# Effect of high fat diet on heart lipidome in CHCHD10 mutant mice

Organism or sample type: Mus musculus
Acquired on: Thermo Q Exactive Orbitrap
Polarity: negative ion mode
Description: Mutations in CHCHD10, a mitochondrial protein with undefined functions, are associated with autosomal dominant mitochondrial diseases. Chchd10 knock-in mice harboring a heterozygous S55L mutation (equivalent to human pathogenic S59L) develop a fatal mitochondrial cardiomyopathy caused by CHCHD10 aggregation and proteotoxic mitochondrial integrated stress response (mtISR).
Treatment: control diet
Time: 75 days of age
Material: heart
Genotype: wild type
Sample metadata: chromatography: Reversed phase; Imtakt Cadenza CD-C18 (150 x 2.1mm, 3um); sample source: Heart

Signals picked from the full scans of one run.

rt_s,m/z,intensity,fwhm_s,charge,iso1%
1213,1002.7127,6.6e4,11,-,-
1213,658.5474,5.7e4,6,-,-
1214,698.5501,1.9e5,9,1,46
1214,1586.9522,1.7e5,8,1,88
1214,1369.8571,1.6e5,8,1,71
1214,952.6281,1.4e5,9,-,-
1214,1152.7632,1.1e5,9,1,69
1214,789.5495,6.4e4,27,-,-
1215,790.5994,4.1e5,11,1,54
1215,857.6766,2.3e5,11,1,57
1215,838.5604,2.0e5,22,-,-
1215,1517.2054,6.1e4,5,1,60
1216,800.6267,6.4e5,8,1,50
1216,816.6140,3.4e5,9,-,-
1216,910.6561,3.4e5,11,-,-
1216,849.6698,2.9e5,9,1,56
1216,1193.7408,2.3e5,7,1,54
1216,902.6255,2.1e5,9,1,42
1216,1294.7069,1.2e5,20,-,-
1216,866.6289,1.1e5,8,-,-
1216,947.6060,7.7e4,7,1,56
1216,601.8955,7.6e4,15,-,-
1216,876.6122,7.4e4,9,-,-
1216,1267.6924,6.5e4,15,-,-
1216,1345.7066,6.1e4,15,1,93
1216,1003.7130,6.0e4,6,-,-
1217,339.1999,6.1e5,34,1,21
1217,807.6182,4.0e5,8,1,50
1217,634.8815,3.5e5,14,1,51
1217,1277.7211,3.2e5,19,1,74
1217,757.6179,3.1e5,9,1,55
1217,979.6948,3.1e5,7,2,119
1217,896.5792,3.1e5,11,1,65
1217,297.1530,2.9e5,27,1,19
1217,953.6210,2.4e5,9,1,46
1217,1225.7067,2.4e5,15,1,64
1217,265.1480,2.2e5,11,-,-
1217,593.3720,2.1e5,7,2,72
1217,602.8916,1.9e5,14,1,57
1217,633.8854,1.7e5,12,-,-
1217,869.6132,1.6e5,8,1,40
1217,632.8860,1.5e5,13,-,-
1217,1272.7214,1.3e5,18,1,59
1217,933.0379,1.3e5,5,2,125
1217,1240.6610,1.3e5,18,1,64
1217,869.6797,1.2e5,9,1,50
1217,1271.7015,9.8e4,19,-,-
1217,681.5274,9.0e4,11,1,55
1217,296.9411,8.1e4,18,-,-
1217,850.5605,7.5e4,48,-,-
1217,852.6554,6.9e4,8,-,-
1217,964.5691,6.8e4,9,1,82
1217,297.1918,6.0e4,11,-,-
1217,1590.2906,5.9e4,7,-,-
1219,1238.7692,6.0e5,20,-,-
1219,231.9316,4.5e5,30,-,-
1219,755.5806,1.1e5,12,-,-
1219,1366.5207,1.0e5,4,-,-
1219,1219.7527,8.9e4,11,1,77
1219,600.8971,8.2e4,13,-,-
1219,913.5683,7.0e4,9,-,-
1220,992.7035,6.2e4,9,2,138
1221,808.5863,1.5e5,13,-,-
1222,1575.2238,2.0e5,9,1,138
1222,803.6384,2.0e5,7,-,-
1222,1175.7530,9.9e4,21,1,81
1222,1551.2168,9.1e4,10,1,86
1222,826.6417,7.4e4,13,1,45
1223,894.6609,2.0e5,12,1,43
1223,932.5356,1.5e5,12,-,-
1223,900.5525,1.1e5,10,1,57
1223,200.6468,1.0e5,8,-,-
1223,989.6593,9.3e4,8,1,52
1223,990.5124,7.5e4,13,-,-
1223,908.5334,5.8e4,9,-,-
1224,938.5511,4.6e5,13,-,-
1224,865.5726,3.8e5,10,1,51
1224,1582.1577,2.7e5,7,1,101
1224,841.5720,1.7e5,10,-,-
1224,886.5403,1.6e5,12,-,-
1224,740.5613,1.6e5,10,1,57
1224,783.6367,1.2e5,12,1,47
1224,960.6691,1.2e5,9,1,51
1224,803.6595,8.5e4,12,-,-
1224,1277.8467,7.1e4,9,1,100
1226,911.6493,4.1e5,15,1,67
1226,862.5349,1.4e5,10,-,-
1226,872.6420,1.2e5,23,-,-
1226,1558.1565,7.6e4,7,-,-
1226,954.5269,6.8e4,9,-,-
1227,1239.7776,3.2e5,27,-,-
1227,914.5508,1.7e5,10,1,55
1227,955.5415,1.2e5,15,1,72
1227,1006.5393,1.2e5,10,1,71
1227,979.6362,7.8e4,14,1,69
1227,1000.5233,6.3e4,14,1,54
1228,863.5547,2.8e5,13,1,44
1228,939.5557,2.5e5,13,-,-
1228,1368.1183,2.3e5,8,1,93
1228,1344.1180,1.3e5,7,1,86
1228,916.5623,9.3e4,19,-,-
1228,860.6007,9.1e4,10,1,55
1228,989.5089,7.1e4,12,-,-
1228,1261.7628,6.9e4,20,-,-
1228,820.5476,6.8e4,9,-,-
1228,931.5425,6.6e4,19,-,-
1228,1023.5296,5.9e4,11,1,29
1229,868.6449,2.6e5,11,1,55
1229,890.7281,1.3e5,9,1,44
1229,934.6558,1.2e5,11,1,84
1229,876.7149,1.2e5,9,1,66
1229,1264.7840,9.4e4,22,-,-
1229,928.5245,8.0e4,12,1,93
1229,904.7448,8.0e4,9,1,64
1229,654.5711,7.6e4,5,-,-
1229,1303.7373,6.4e4,14,1,82
1230,724.5197,2.9e5,9,1,51
1230,751.6216,1.7e5,8,1,43
1230,774.5811,1.2e5,9,1,51
1230,727.3754,7.4e4,6,-,-
1231,709.4588,1.2e5,9,1,57
1231,689.4017,1.2e5,8,-,-
1231,691.3991,7.1e4,7,-,-
1231,858.5257,7.0e4,26,-,-
1231,725.3794,6.3e4,7,-,-
1231,699.4298,5.8e4,7,-,-
1233,820.5866,5.3e5,9,1,54
1233,595.5430,3.4e5,8,1,40
1233,858.7199,7.3e4,8,1,38
1233,780.3547,6.9e4,7,-,-
1233,736.5671,6.4e4,12,-,-
1233,895.6274,5.8e4,8,-,-
1234,1016.7269,3.8e5,8,1,57
1234,1240.7839,1.9e5,20,1,41
1234,712.5667,1.5e5,9,1,54
1234,1263.7778,1.2e5,22,-,-
1234,870.6570,1.1e5,11,1,57
1234,790.5767,1.0e5,7,-,-
1234,1202.7701,8.1e4,20,-,-
1234,652.5460,7.5e4,11,-,-
1234,784.5862,7.4e4,8,-,-
1234,859.5271,6.5e4,15,-,-
1234,1084.7144,6.3e4,6,-,-
1234,795.3970,5.9e4,5,-,-
1235,848.5789,2.7e5,12,-,-
1235,873.5827,2.0e5,11,1,33
1235,889.5671,1.8e5,19,1,55
1235,940.5658,1.1e5,12,1,54
1235,762.6048,1.1e5,9,1,73
1235,778.3573,8.2e4,7,-,-
1235,843.5921,7.1e4,9,-,-
1235,659.5561,6.0e4,9,-,-
1235,235.9261,6.0e4,143,-,-
1236,758.5713,3.8e5,12,1,49
1236,662.5738,2.8e5,12,1,44
1236,862.5511,8.4e4,12,-,-
1236,826.5616,8.1e4,15,1,50
1236,867.5886,7.0e4,11,-,-
1236,636.5144,5.6e4,5,-,-
1237,679.5641,2.2e5,12,1,38
1237,916.7433,7.9e4,7,-,-
1237,642.5430,7.3e4,7,-,-
1237,715.4179,7.1e4,7,-,-
1237,732.5531,6.7e4,11,-,-
1238,822.6037,3.9e5,8,1,42
1238,590.5506,3.0e5,9,1,52
1238,813.5394,1.3e5,12,1,40
1238,1058.6990,1.2e5,8,1,78
1238,996.6166,1.0e5,11,1,54
1238,658.5455,1.0e5,12,-,-
1238,980.6815,8.5e4,9,1,48
1238,735.4750,7.6e4,8,-,-
1238,675.5359,7.1e4,9,1,46
1238,787.5229,6.1e4,8,-,-
1240,886.6549,4.5e5,13,1,67
1240,928.6273,4.1e5,11,1,55
1240,877.6295,3.7e5,11,1,46
1240,770.5326,1.8e5,8,1,46
1240,1010.6412,1.8e5,10,1,41
1240,1007.7003,1.5e5,8,1,67
1240,936.6696,1.4e5,11,1,61
1240,850.6088,1.4e5,12,-,-
1240,695.5468,1.3e5,19,-,-
1240,808.5862,1.1e5,8,1,50
1240,1061.6406,1.1e5,9,1,57
1240,777.6370,1.1e5,9,1,77
1240,864.5656,1.1e5,12,-,-
1240,944.7046,1.1e5,6,-,-
1240,1201.7668,1.0e5,21,-,-
1240,650.9504,7.8e4,61,-,-
1240,959.6427,7.5e4,8,1,72
1240,945.6165,7.3e4,8,1,72
1240,889.6700,7.0e4,7,-,-
1240,1371.1366,7.0e4,7,-,-
1240,1055.6231,5.9e4,7,-,-
1241,941.6360,1.9e5,12,-,-
1241,914.5515,1.9e5,9,1,45
1241,705.5801,1.8e5,9,1,47
1241,692.3407,1.1e5,8,1,41
1241,1009.6252,8.4e4,8,-,-
1241,766.5765,7.7e4,10,1,43
1241,932.6193,5.8e4,22,-,-
1241,1195.7553,5.7e4,14,-,-
1242,1383.8737,4.1e5,9,1,78
1242,796.5483,3.0e5,12,1,54
1242,688.5889,2.5e5,13,1,52
1242,851.6135,1.8e5,10,1,52
1242,841.5716,1.3e5,10,-,-
1242,998.7536,9.5e4,14,-,-
1242,1002.5998,8.5e4,10,-,-
1243,942.6522,4.7e5,10,1,48
1243,1591.2533,2.5e5,8,1,105
1243,872.6839,1.7e5,9,1,49
1243,1541.2385,1.2e5,8,1,109
1243,909.6441,1.1e5,12,-,-
1243,214.4216,1.0e5,9,-,-
1243,1145.7431,7.3e4,13,1,75
1243,678.5616,6.7e4,9,-,-
1243,696.5510,5.7e4,18,-,-
1243,820.6655,5.6e4,12,-,-
1244,993.6510,4.5e5,10,1,56
1244,870.6226,4.0e5,12,1,55
1244,902.6108,1.9e5,10,1,43
1244,987.6357,1.5e5,10,1,60
1244,1515.2230,9.0e4,14,1,131
1244,1001.7204,7.6e4,10,-,-
1244,971.6540,6.8e4,8,1,70
1244,1044.6102,5.7e4,6,-,-
1245,910.6548,2.0e5,10,-,-
1245,712.5659,1.6e5,9,-,-
1245,863.6893,1.5e5,9,1,51
1247,1565.2355,1.6e5,9,1,89
1247,1394.0483,6.6e4,6,2,143
1247,790.5980,6.1e4,12,-,-
1248,814.6420,2.3e5,9,1,42
1248,846.6668,1.9e5,9,-,-
1248,987.7097,1.2e5,8,2,99
1248,1001.2194,7.5e4,16,-,-
1249,883.6918,1.1e5,11,1,63
1249,1381.0400,7.1e4,9,2,199
1249,208.1686,6.4e4,11,-,-
1250,961.6190,2.1e5,12,1,50
1250,883.6288,1.8e5,14,-,-
1250,972.7409,1.7e5,11,1,68
1250,207.9178,1.5e5,11,-,-
1250,945.6420,1.1e5,9,1,67
1250,1029.6046,7.9e4,11,1,66
1250,750.5818,6.0e4,13,-,-
1250,958.6098,5.6e4,12,1,61
1251,889.6188,3.1e5,13,1,56
1251,704.5609,2.8e5,7,1,26
1251,912.6715,1.8e5,13,1,70
1251,976.5854,1.3e5,12,1,76
1251,309.1710,7.4e4,52,-,-
1251,1166.7651,6.8e4,21,-,-
1251,1018.5953,6.0e4,14,1,97
1252,915.6274,2.9e5,20,-,-
1252,782.6005,2.8e5,12,-,-
1252,894.6228,2.1e5,13,1,68
1252,1567.2478,1.3e5,12,1,70
1252,1218.7910,9.0e4,23,-,-
1252,979.5908,7.2e4,12,1,62
1254,816.5927,1.2e5,9,1,44
1254,983.6119,9.9e4,16,-,-
1254,1542.2414,9.0e4,8,-,-
1255,984.6259,2.2e5,15,1,51
1255,1137.7369,1.2e5,12,1,57
1255,906.6103,1.1e5,13,1,50
1255,792.5929,7.4e4,13,-,-
1255,798.5609,6.6e4,20,-,-
1256,1216.7866,6.1e5,25,-,-
1256,612.5582,4.0e5,9,1,40
1256,822.5670,3.0e5,11,1,57
1256,933.6304,1.6e5,15,1,48
1256,1035.6241,1.3e5,14,1,66
1256,957.6064,9.7e4,14,-,-
1256,890.5516,7.6e4,8,1,40
1256,1052.6144,7.4e4,13,1,51
1256,849.5860,7.0e4,8,-,-
1256,812.5412,6.5e4,25,-,-
1256,1001.6151,5.6e4,16,-,-
1257,629.5488,3.3e5,9,1,43
1257,839.5556,1.4e5,12,-,-
1259,1212.7528,3.4e5,33,-,-
1259,830.6094,2.9e5,8,-,-
1259,769.6245,1.6e5,9,1,40
1259,1279.7362,8.2e4,20,-,-
1261,271.0549,5.5e4,14,-,-
1263,848.6182,2.4e5,9,1,53
1263,872.5799,2.0e5,11,1,56
1263,857.5667,1.9e5,11,1,52
1263,692.5452,1.7e5,8,1,37
1263,907.6954,1.3e5,14,1,67
1263,1463.9606,1.3e5,21,-,-
1263,946.6924,1.3e5,9,1,59
1263,1050.7545,1.0e5,11,1,59
1263,737.5953,6.2e4,16,-,-
1263,835.5828,5.9e4,9,1,54
1264,840.5760,3.3e5,11,1,52
1264,1217.7893,2.5e5,23,-,-
1264,726.5817,2.0e5,9,1,46
1264,676.5894,1.6e5,19,1,62
1264,889.5701,1.4e5,8,-,-
1264,693.5797,1.2e5,24,1,37
1264,866.5918,1.1e5,13,-,-
1264,1024.7392,1.1e5,11,1,82
1264,1031.7336,1.0e5,15,1,76
1264,867.5922,1.0e5,11,-,-
1264,908.5636,9.9e4,9,1,53
1264,578.5510,9.3e4,9,1,52
1264,940.5678,8.9e4,7,1,48
1264,646.5559,7.9e4,18,1,46
1265,656.5846,2.7e5,9,1,49
1265,757.5955,2.1e5,11,1,27
1265,673.5743,2.1e5,16,1,40
1265,1296.7257,7.4e4,24,-,-
1265,1203.7820,6.3e4,8,-,-
1267,1004.7266,4.1e5,9,1,78
1267,563.5512,1.9e5,9,1,39
1267,814.5595,1.8e5,9,1,46
1267,743.6083,1.4e5,9,1,58
1267,1464.9638,1.3e5,21,-,-
1267,875.7283,1.3e5,9,1,66
1267,750.6366,1.3e5,11,1,42
1267,831.5529,1.0e5,12,1,53
1267,903.7607,9.0e4,8,-,-
1267,1164.0884,8.1e4,6,-,-
1267,1280.7395,6.5e4,19,-,-
1267,609.1700,6.0e4,7,-,-
1268,860.6941,6.5e5,12,1,28
1268,822.6026,5.1e5,8,1,47
1268,928.6815,1.1e5,9,-,-
1268,709.5520,1.0e5,9,1,41
1268,1221.7721,9.5e4,12,1,86
1268,727.5447,6.9e4,12,-,-
1268,1072.7135,6.8e4,8,1,54
1268,890.5825,6.3e4,11,-,-
1269,889.7445,1.2e5,11,1,54
1269,1021.7167,7.2e4,9,1,78
1269,920.6769,6.8e4,8,1,67
1269,659.5549,6.0e4,9,-,-
1269,622.5362,5.5e4,8,-,-
1270,844.6467,1.8e5,8,-,-
1270,848.5815,1.7e5,9,1,50
1270,871.6630,1.7e5,12,1,54
1270,718.5622,1.6e5,11,-,-
1270,1180.7955,1.4e5,8,1,73
1270,643.5452,1.4e5,8,-,-
1270,742.5764,1.2e5,9,1,42
1270,865.5705,1.1e5,11,-,-
1270,939.6816,1.1e5,16,1,51
1270,604.5674,9.6e4,11,-,-
1270,792.5929,9.1e4,8,1,72
1270,922.6587,8.8e4,8,1,53
1270,1241.7963,8.0e4,24,1,64
1270,691.4640,7.1e4,9,-,-
1270,857.7395,6.3e4,9,1,72
1270,759.5490,5.9e4,9,-,-
1270,1461.9451,5.7e4,11,1,63
1270,904.7634,5.6e4,8,-,-
1271,871.6959,6.2e5,9,1,59
1272,850.6636,1.3e5,11,-,-
1272,901.6623,1.2e5,12,1,47
1272,1081.7483,6.7e4,15,1,95
1272,924.6692,5.5e4,6,-,-
1274,834.6798,4.0e5,11,1,29
1274,877.7043,2.6e5,11,1,50
1274,719.5651,9.1e4,14,-,-
1275,896.6427,2.0e5,11,-,-
1275,924.6129,8.1e4,8,-,-
1275,613.5611,6.9e4,7,-,-
1275,1032.6193,5.7e4,8,1,77
1276,1015.6304,7.9e4,9,1,37
1276,997.6277,7.7e4,12,-,-
1277,930.6543,5.6e5,11,1,48
1277,998.6416,2.3e5,11,1,52
1277,947.6446,1.6e5,9,1,48
1277,1049.6400,1.6e5,12,1,64
1277,920.6265,1.4e5,13,1,49
1277,1066.6280,9.8e4,9,1,73
1277,988.6126,6.6e4,11,1,64
1277,686.5772,6.4e4,9,-,-
1277,993.6076,5.6e4,9,1,52
1278,981.6521,5.4e5,12,1,56
1278,785.6498,3.7e5,11,1,52
1278,903.6357,2.9e5,11,1,60
1278,818.6289,2.8e5,12,1,55
1278,897.6466,1.8e5,12,1,49
1278,929.6382,1.5e5,12,-,-
1278,975.6351,1.2e5,9,1,52
1278,971.6222,1.1e5,13,1,50
1278,986.7568,1.0e5,11,1,62
1278,990.6029,7.9e4,11,1,58
1278,211.4219,5.6e4,11,-,-
1279,1055.7339,1.1e5,13,1,74
1279,703.5690,8.6e4,21,-,-
1279,603.8931,6.5e4,28,-,-
1281,830.6096,5.9e5,10,1,57
1281,1165.7680,2.4e5,20,1,71
1281,636.8800,8.8e4,21,1,35
